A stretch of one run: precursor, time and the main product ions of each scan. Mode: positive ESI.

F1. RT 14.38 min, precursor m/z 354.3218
<masses>77.006 99.062 101.044 113.077 117.073 127.092 131.089 147.083 295.281 313.292 314.293 331.301 332.303 354.318</masses>
<heights>162 277 164 237 232 101 300 140 248 719 189 1000 255 252</heights>

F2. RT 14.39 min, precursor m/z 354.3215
<masses>75.027 77.006 99.063 101.043 113.079 117.073 131.089 295.281 313.293 314.292 331.303 332.304 333.301 354.320</masses>
<heights>111 195 236 128 317 294 290 256 798 186 1000 294 111 368</heights>

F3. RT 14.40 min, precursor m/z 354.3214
<masses>75.026 77.005 99.063 113.078 117.073 127.093 131.089 147.085 295.283 313.291 314.295 331.302 332.304 354.316</masses>
<heights>86 145 180 234 175 84 207 101 250 590 178 1000 229 284</heights>

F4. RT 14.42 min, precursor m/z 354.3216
<masses>75.026 77.006 99.063 113.078 117.073 127.094 131.089 295.281 313.291 314.296 331.302 332.304 333.305 354.320</masses>
<heights>93 132 212 244 226 98 246 256 546 109 1000 246 78 265</heights>

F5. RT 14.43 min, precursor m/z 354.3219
<masses>75.027 77.006 99.062 113.077 117.073 131.089 145.105 295.280 296.285 313.292 314.295 331.303 332.305 354.317</masses>
<heights>92 151 167 254 270 287 87 261 89 634 225 1000 262 320</heights>

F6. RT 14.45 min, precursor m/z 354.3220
<masses>61.012 77.007 95.017 99.062 113.078 117.073 131.089 295.281 313.291 314.295 331.303 332.305 333.308 354.318</masses>
<heights>82 136 84 256 240 205 251 222 670 174 1000 240 99 293</heights>

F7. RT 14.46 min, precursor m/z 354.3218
<masses>75.028 77.006 99.063 101.041 113.078 117.074 129.073 131.089 295.279 313.292 314.295 331.304 332.307 354.319</masses>
<heights>128 153 178 99 164 253 105 269 224 701 242 1000 321 257</heights>

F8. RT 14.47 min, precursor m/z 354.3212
<masses>75.026 77.007 99.062 113.078 117.073 127.094 131.088 295.282 313.293 314.295 331.303 332.307 333.306 354.319</masses>
<heights>144 124 254 266 212 104 243 265 645 138 1000 267 104 245</heights>

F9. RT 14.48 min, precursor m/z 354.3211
<masses>75.028 77.005 99.063 101.042 113.078 117.073 131.090 147.083 295.282 313.292 314.296 331.303 332.305 354.318</masses>
<heights>120 108 248 143 211 226 285 133 264 642 176 1000 288 260</heights>

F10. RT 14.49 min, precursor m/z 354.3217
<masses>75.027 77.006 99.063 101.041 113.078 117.073 131.088 147.084 295.282 313.292 314.295 331.303 332.306 354.318</masses>
<heights>86 152 228 105 214 230 273 131 274 602 165 1000 312 326</heights>

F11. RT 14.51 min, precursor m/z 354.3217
<masses>75.027 77.006 99.063 113.079 117.073 131.088 147.085 295.281 313.293 314.292 331.302 332.305 333.303 354.318</masses>
<heights>109 152 217 192 261 245 110 274 663 177 1000 271 86 269</heights>

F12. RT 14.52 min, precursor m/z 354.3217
<masses>75.028 77.006 99.062 101.042 113.078 117.072 131.089 147.085 295.282 313.291 314.297 331.303 332.305 354.318</masses>
<heights>110 193 210 81 237 176 245 99 232 583 116 1000 305 295</heights>

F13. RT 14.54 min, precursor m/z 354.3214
<masses>95.017 99.062 101.041 113.078 117.073 127.093 131.089 147.083 295.281 313.292 314.294 331.302 332.305 354.319</masses>
<heights>72 206 108 221 207 84 204 103 200 484 137 1000 224 195</heights>

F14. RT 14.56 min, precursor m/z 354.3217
<masses>77.006 95.016 99.062 111.062 113.078 117.073 131.088 147.084 295.282 313.292 314.294 331.302 332.307 354.320</masses>
<heights>137 101 252 118 247 239 275 119 279 659 159 1000 221 248</heights>

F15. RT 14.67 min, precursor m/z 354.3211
<masses>61.012 77.006 99.062 101.041 113.077 117.073 131.088 295.281 313.292 314.295 331.303 332.305 341.304 354.316</masses>
<heights>82 127 250 125 219 183 318 312 689 171 1000 327 127 340</heights>

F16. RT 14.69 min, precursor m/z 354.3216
<masses>77.005 99.062 101.042 113.078 117.073 129.074 131.088 147.083 295.283 313.294 314.294 331.302 332.305 354.319</masses>
<heights>158 212 104 294 158 98 264 114 291 642 164 1000 236 321</heights>

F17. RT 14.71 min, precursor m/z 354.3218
<masses>75.027 77.006 99.063 101.042 113.078 117.074 131.089 147.085 295.282 313.292 314.296 331.303 332.305 354.320</masses>
<heights>96 183 272 112 247 236 232 89 227 708 178 1000 232 280</heights>

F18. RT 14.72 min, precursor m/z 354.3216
<masses>75.027 77.006 99.063 113.078 117.073 129.073 131.089 147.083 295.283 313.293 314.292 331.303 332.305 354.319</masses>
<heights>96 125 165 201 260 94 259 101 229 706 124 1000 276 297</heights>

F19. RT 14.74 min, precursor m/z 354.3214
<masses>77.005 99.063 101.043 113.078 117.073 129.073 131.089 147.085 295.282 313.292 314.295 331.302 332.304 354.318</masses>
<heights>182 242 106 305 241 90 301 112 265 786 196 1000 236 333</heights>

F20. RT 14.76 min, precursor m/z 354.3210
<masses>75.028 77.006 95.016 99.062 113.079 117.074 127.094 131.088 147.083 295.281 313.291 314.293 331.303 332.304</masses>
<heights>103 149 101 204 205 265 125 316 98 240 639 152 1000 256</heights>

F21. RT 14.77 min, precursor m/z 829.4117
<masses>340.155 434.197 715.300 716.301 717.307 739.339 740.341 755.331 756.329 772.351 773.341 774.346 811.389 829.403</masses>
<heights>12 19 106 42 11 21 11 56 25 11 66 31 10 1000</heights>

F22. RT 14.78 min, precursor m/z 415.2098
<masses>387.174 387.225 387.677 388.179 415.206</masses>
<heights>1000 36 601 196 271</heights>

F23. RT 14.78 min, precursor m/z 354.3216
<masses>77.006 95.016 99.062 113.077 117.073 131.089 147.084 295.281 313.291 314.294 331.301 332.305 333.306 354.318</masses>
<heights>166 110 265 280 243 268 137 239 715 194 1000 317 115 315</heights>

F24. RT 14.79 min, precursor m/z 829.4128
<masses>340.156 392.190 434.196 435.193 715.298 716.298 739.329 740.350 755.334 756.326 771.355 773.332 774.353 829.402</masses>
<heights>11 13 30 8 87 41 18 15 51 22 7 49 16 1000</heights>

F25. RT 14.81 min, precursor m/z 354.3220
<masses>75.026 77.006 99.062 101.041 113.078 117.073 131.089 147.084 295.281 313.292 314.294 331.302 332.307 354.319</masses>
<heights>138 151 298 140 302 265 355 157 397 665 191 1000 256 326</heights>

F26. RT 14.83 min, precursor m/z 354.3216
<masses>61.012 75.027 77.005 99.063 113.077 117.073 131.088 147.084 295.282 313.291 314.293 331.301 332.305 354.318</masses>
<heights>125 135 215 238 249 270 272 117 248 598 196 1000 313 264</heights>

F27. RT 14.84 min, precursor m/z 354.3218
<masses>75.026 77.005 99.062 113.079 117.074 127.092 129.075 131.089 295.280 313.292 314.294 331.302 332.306 354.319</masses>
<heights>111 102 217 235 234 81 92 250 255 717 185 1000 266 312</heights>

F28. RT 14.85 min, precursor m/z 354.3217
<masses>75.027 77.005 99.062 101.042 113.078 117.073 131.088 295.281 313.291 314.294 331.302 332.306 333.302 354.318</masses>
<heights>93 115 204 108 210 195 256 248 690 137 1000 300 89 268</heights>

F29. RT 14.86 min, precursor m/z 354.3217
<masses>61.013 77.005 99.063 101.042 113.077 117.074 131.089 147.083 249.187 295.282 313.291 314.295 331.301 332.304</masses>
<heights>89 127 185 106 260 204 281 95 131 247 642 158 1000 302</heights>

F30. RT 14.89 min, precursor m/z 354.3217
<masses>77.005 99.062 113.078 117.073 131.089 161.097 177.092 249.185 295.280 313.292 314.295 331.302 332.305 354.318</masses>
<heights>166 283 271 309 331 249 159 579 250 654 175 1000 243 312</heights>

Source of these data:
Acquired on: Maxis II HD Bruker q-TOF
Preparation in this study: Natural product library plate 15 injected at 5 or 10 uL; Bruker Maxis II HD q-TOF, data-dependent MS/MS with varied filtering windows.
Material: NIH natural products library plate 15
Method: filtering window 10 Da
Dataset: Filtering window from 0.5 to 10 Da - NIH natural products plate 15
